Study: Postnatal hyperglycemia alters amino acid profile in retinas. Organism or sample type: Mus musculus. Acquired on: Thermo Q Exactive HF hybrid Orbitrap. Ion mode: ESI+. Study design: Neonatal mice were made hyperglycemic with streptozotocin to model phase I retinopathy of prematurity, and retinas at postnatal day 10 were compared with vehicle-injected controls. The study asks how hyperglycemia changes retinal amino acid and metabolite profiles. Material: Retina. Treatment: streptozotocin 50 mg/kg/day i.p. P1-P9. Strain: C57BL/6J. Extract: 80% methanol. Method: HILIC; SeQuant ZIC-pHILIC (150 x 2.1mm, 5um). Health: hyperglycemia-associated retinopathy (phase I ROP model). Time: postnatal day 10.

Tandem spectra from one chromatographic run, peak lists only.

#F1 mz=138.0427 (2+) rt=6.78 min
Big peaks | 120.0397, 111.0391, 95.0439, 110.0353, 55.0299, 83.0441
Mid-size peaks | 94.0407, 82.0409, 111.0323, 56.0331, 95.0376, 67.0299, 93.0284, 68.0332, 83.0377

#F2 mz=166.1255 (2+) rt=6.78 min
Big peaks | 120.0811
Mid-size peaks | 103.0547
Small peaks | 131.0494

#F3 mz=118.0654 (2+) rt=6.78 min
Big peaks | 118.0655, 95.0498
Mid-size peaks | 53.0396, 91.0548, 105.0454, 100.5322, 77.0392, 76.1243, 64.2443, 115.4095, 115.2084

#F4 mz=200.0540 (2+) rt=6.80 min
Big peaks | 159.0279
Small peaks | 216.9877, 216.9624

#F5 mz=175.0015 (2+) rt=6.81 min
Big peaks | 128.1013
Mid-size peaks | 110.0781, 129.1047
Small peaks | 139.0755, 72.0814

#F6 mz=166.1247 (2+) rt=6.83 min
Big peaks | 120.0811
Mid-size peaks | 103.0547
Small peaks | 93.0705

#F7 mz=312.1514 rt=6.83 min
Big peaks | 137.0459, 176.1136, 129.1049
Mid-size peaks | 111.0815, 216.0095
Small peaks | 110.0353, 119.0355

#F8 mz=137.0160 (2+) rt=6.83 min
Big peaks | 110.0353, 119.0355, 94.0406, 82.0407, 55.0299
Mid-size peaks | 67.0299, 92.0249

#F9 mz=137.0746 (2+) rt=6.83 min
Big peaks | 110.0353, 119.0356, 94.0406, 82.0407, 55.0299
Mid-size peaks | 67.0298, 92.0249

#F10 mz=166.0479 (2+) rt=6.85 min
Big peaks | 120.0811
Mid-size peaks | 103.0547
Small peaks | 131.0494

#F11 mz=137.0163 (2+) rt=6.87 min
Big peaks | 119.0355, 110.0353, 94.0406, 82.0406, 55.0299
Mid-size peaks | 67.0298, 92.0250

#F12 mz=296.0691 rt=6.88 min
Big peaks | 159.0278, 160.0319
Mid-size peaks | 216.8380
Small peaks | 216.8126

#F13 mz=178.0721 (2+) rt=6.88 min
Big peaks | 137.0458
Mid-size peaks | 110.0354, 119.0355
Small peaks | 94.0404

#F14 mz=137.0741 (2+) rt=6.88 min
Big peaks | 110.0353, 119.0355, 94.0406, 82.0407, 55.0299
Mid-size peaks | 67.0297, 92.0249

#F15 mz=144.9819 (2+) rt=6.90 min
Big peaks | 121.9665, 62.9298
Mid-size peaks | 144.9817
Small peaks | 100.5281, 119.2652, 71.2878

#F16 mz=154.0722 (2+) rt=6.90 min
Big peaks | 137.0455, 61.3675, 107.2714, 104.3016, 114.3634, 74.9446, 65.5846, 66.3995, 52.1387

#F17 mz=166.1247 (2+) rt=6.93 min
Big peaks | 120.0811
Mid-size peaks | 103.0547
Small peaks | 131.0493, 93.0705

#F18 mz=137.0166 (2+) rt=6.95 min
Big peaks | 119.0355, 110.0353, 94.0405, 82.0407, 55.0299
Mid-size peaks | 67.0298, 92.0250

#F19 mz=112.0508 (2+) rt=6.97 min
Big peaks | 112.0509, 95.0246
Mid-size peaks | 69.0455
Small peaks | 94.0406, 68.0138, 67.0298, 95.0608, 68.6041, 56.9958

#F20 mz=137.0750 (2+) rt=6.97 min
Big peaks | 110.0353, 119.0355, 94.0405, 82.0406, 55.0298
Mid-size peaks | 67.0299, 92.0249

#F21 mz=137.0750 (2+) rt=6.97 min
Big peaks | 110.0353, 119.0355, 94.0405, 82.0407, 55.0299
Mid-size peaks | 67.0297, 92.0247

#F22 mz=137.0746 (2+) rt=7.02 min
Big peaks | 110.0353, 119.0355, 94.0406, 82.0406, 55.0299
Mid-size peaks | 67.0298, 92.0248

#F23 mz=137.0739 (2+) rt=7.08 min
Big peaks | 110.0353, 119.0355, 94.0405, 82.0407, 55.0299
Mid-size peaks | 67.0297, 92.0247

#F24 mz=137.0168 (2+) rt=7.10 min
Big peaks | 119.0355, 110.0353, 94.0405, 82.0407, 55.0298
Mid-size peaks | 67.0298, 92.0250

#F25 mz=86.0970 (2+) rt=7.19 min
Big peaks | 86.0970, 62.6595, 88.3197, 51.5292
Mid-size peaks | 57.4583, 57.7941

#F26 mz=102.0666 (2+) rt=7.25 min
Big peaks | 61.0405, 81.0860, 118.3120, 74.0972, 51.7093, 75.6050, 69.3430, 90.4124, 66.6417

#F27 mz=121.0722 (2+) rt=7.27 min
Big peaks | 61.0404
Small peaks | 87.5421, 111.2383, 68.7634

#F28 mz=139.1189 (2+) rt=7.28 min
Big peaks | 92.1108
Small peaks | 81.0453

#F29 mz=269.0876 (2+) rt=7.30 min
Big peaks | 137.0459
Small peaks | 110.0353, 214.0042, 119.0352

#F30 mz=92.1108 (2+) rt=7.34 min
Big peaks | 92.1108, 62.6579, 65.9711, 61.4421

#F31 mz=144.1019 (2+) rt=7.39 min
Big peaks | 144.1020
Mid-size peaks | 58.0659, 84.0814
Small peaks | 111.4520, 90.0189, 84.9276, 69.3635, 85.3924, 80.6530, 67.4367

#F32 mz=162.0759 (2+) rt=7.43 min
Big peaks | 84.0450, 116.0710, 130.0502, 56.0503
Mid-size peaks | 162.0762, 145.0494

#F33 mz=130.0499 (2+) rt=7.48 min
Big peaks | 84.0450
Mid-size peaks | 130.0500, 56.0502

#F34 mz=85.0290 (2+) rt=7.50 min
Big peaks | 85.0291
Mid-size peaks | 57.0343
Small peaks | 56.5477, 69.8104, 62.5457, 62.6562

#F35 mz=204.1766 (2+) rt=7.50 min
Big peaks | 85.0290
Mid-size peaks | 60.0815, 145.0496
Small peaks | 57.0343

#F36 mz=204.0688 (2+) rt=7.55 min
Big peaks | 85.0290
Mid-size peaks | 60.0815, 145.0496
Small peaks | 211.1668, 57.0343

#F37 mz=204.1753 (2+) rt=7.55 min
Big peaks | 85.0290
Mid-size peaks | 60.0815, 145.0496
Small peaks | 57.0343

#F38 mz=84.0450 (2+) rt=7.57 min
Big peaks | 84.0451, 56.0502
Small peaks | 58.6601, 68.7247, 74.6531, 53.7007

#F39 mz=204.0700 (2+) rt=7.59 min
Big peaks | 85.0290, 145.0496
Mid-size peaks | 60.0815

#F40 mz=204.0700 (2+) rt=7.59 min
Big peaks | 85.0290, 60.0815
Mid-size peaks | 145.0496

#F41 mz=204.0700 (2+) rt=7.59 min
Big peaks | 85.0290
Mid-size peaks | 60.0815, 145.0496

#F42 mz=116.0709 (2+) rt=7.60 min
Big peaks | 84.0450, 56.0503
Mid-size peaks | 116.0711
Small peaks | 70.0656, 78.1703, 80.1691, 54.6151, 54.3515, 70.3793, 59.7752, 88.3550

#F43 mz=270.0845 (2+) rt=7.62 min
Big peaks | 137.0459, 138.0501
Mid-size peaks | 110.0353
Small peaks | 119.0355, 111.0391, 94.0407, 120.0397

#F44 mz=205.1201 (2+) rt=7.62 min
Big peaks | 85.0290, 86.0323, 60.0815, 146.0529
Mid-size peaks | 145.0495, 61.0849
Small peaks | 57.0343, 145.1054

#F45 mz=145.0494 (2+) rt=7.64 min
Big peaks | 85.0291, 145.0498, 99.0447, 121.9664, 62.9299, 95.0133
Mid-size peaks | 71.0499, 113.0239, 127.0390, 71.0134, 57.0345, 61.0293, 133.8395, 100.5280, 103.0398
Small peaks | 57.1044, 81.1664, 64.9279

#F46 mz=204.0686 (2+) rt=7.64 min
Big peaks | 85.0290
Mid-size peaks | 145.0495, 60.0815
Small peaks | 144.1018, 57.0343

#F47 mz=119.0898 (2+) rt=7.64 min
Big peaks | 119.0901
Mid-size peaks | 60.0771, 59.0693, 58.0659, 59.0737
Small peaks | 92.0249, 78.5773

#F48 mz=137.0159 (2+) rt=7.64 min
Big peaks | 110.0353, 119.0355, 94.0406, 82.0407, 55.0299
Mid-size peaks | 67.0298, 92.0250

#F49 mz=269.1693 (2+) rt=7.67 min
Big peaks | 137.0458
Mid-size peaks | 110.0352
Small peaks | 119.0354

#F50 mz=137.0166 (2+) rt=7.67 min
Big peaks | 110.0353, 119.0355, 94.0405, 82.0406, 55.0298
Mid-size peaks | 67.0298, 92.0249

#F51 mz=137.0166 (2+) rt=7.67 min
Big peaks | 110.0353, 119.0355, 94.0405, 82.0406, 55.0298
Mid-size peaks | 67.0297, 92.0249
